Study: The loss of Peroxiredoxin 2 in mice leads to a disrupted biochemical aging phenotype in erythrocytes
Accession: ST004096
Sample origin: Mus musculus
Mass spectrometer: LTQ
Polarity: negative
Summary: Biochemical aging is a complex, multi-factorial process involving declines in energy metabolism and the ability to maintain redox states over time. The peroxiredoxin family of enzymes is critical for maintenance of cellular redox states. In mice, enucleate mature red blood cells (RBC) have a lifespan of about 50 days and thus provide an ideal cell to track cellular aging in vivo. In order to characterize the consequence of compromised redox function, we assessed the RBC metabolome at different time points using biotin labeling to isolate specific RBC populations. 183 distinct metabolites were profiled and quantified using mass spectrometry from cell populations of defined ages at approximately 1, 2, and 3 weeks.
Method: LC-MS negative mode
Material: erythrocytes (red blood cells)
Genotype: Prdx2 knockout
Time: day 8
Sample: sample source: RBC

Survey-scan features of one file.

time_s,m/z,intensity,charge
329,788.4,3.0e3,-
329,905.9,2.9e3,-
329,481.5,1.1e4,-
329,804.7,8.2e3,1
329,326.3,7.5e3,-
329,231.2,7.0e3,-
329,240.1,6.9e3,-
329,700.7,5.6e3,-
329,918.4,4.0e3,-
329,547.6,3.8e3,-
330,659.4,1.1e4,-
330,422.5,1.0e4,-
330,860.2,8.4e3,-
330,858.6,6.5e3,-
330,413.5,6.4e3,-
330,374.1,6.4e3,-
330,372.1,6.3e3,-
330,388.5,6.0e3,-
330,470.6,5.7e3,-
330,170.3,4.8e3,-
330,606.8,4.4e3,-
330,497.6,3.6e3,-
330,376.0,3.3e3,-
330,204.5,3.3e3,-
330,900.3,3.2e3,-
330,304.3,9.1e3,-
330,411.5,7.5e3,-
330,428.8,6.8e3,-
330,203.1,5.6e3,-
330,692.6,5.3e3,-
330,681.4,5.1e3,-
330,695.9,3.7e3,-
330,471.3,3.5e3,-
330,494.4,3.2e3,-
330,770.5,3.0e3,-
330,843.6,2.9e3,-
330,568.5,2.8e3,-
330,609.7,2.5e3,-
330,752.7,2.4e3,-
331,244.3,7.1e3,-
331,818.3,6.6e3,-
331,245.3,6.5e3,-
331,690.7,6.4e3,-
331,886.2,4.1e3,-
331,438.6,4.0e3,-
331,433.5,8.5e3,-
331,162.3,7.5e3,-
331,125.1,5.4e3,-
331,386.7,5.3e3,-
331,493.1,4.9e3,-
331,871.2,4.7e3,-
331,154.2,4.3e3,-
331,684.5,3.0e3,-
331,565.7,2.8e3,-
331,327.3,1.2e4,-
331,666.8,1.2e4,-
331,562.6,9.6e3,-
331,356.3,8.8e3,-
331,561.6,8.3e3,-
331,811.4,8.3e3,1
331,821.2,7.5e3,-
331,354.3,7.3e3,-
331,494.9,6.9e3,-
331,413.0,6.9e3,-
331,456.9,6.5e3,-
331,264.2,5.5e3,-
331,612.7,4.7e3,-
331,550.7,4.2e3,-
331,274.5,4.0e3,-
331,594.6,3.8e3,-
331,605.3,3.7e3,-
331,368.4,3.4e3,-
331,607.9,2.8e3,-
331,408.3,2.6e3,-
331,748.5,2.5e3,-
332,461.3,1.2e4,-
332,399.2,8.6e3,-
332,538.5,7.8e3,-
332,774.6,6.1e3,-
332,366.3,5.5e3,-
332,440.9,5.0e3,-
332,443.0,3.9e3,-
332,633.1,3.7e3,-
332,768.4,3.7e3,-
332,751.3,2.7e3,-
332,698.2,2.4e3,-
332,884.6,9.3e3,-
332,506.7,7.3e3,-
332,857.8,5.2e3,-
332,210.1,4.9e3,-
332,566.4,4.2e3,-
332,217.2,3.9e3,-
332,449.4,3.6e3,-
332,435.3,2.5e3,-
333,420.5,9.6e3,-
333,261.3,7.8e3,-
333,662.9,5.5e3,-
333,639.7,5.3e3,-
333,872.3,4.6e3,-
333,686.5,3.6e3,-
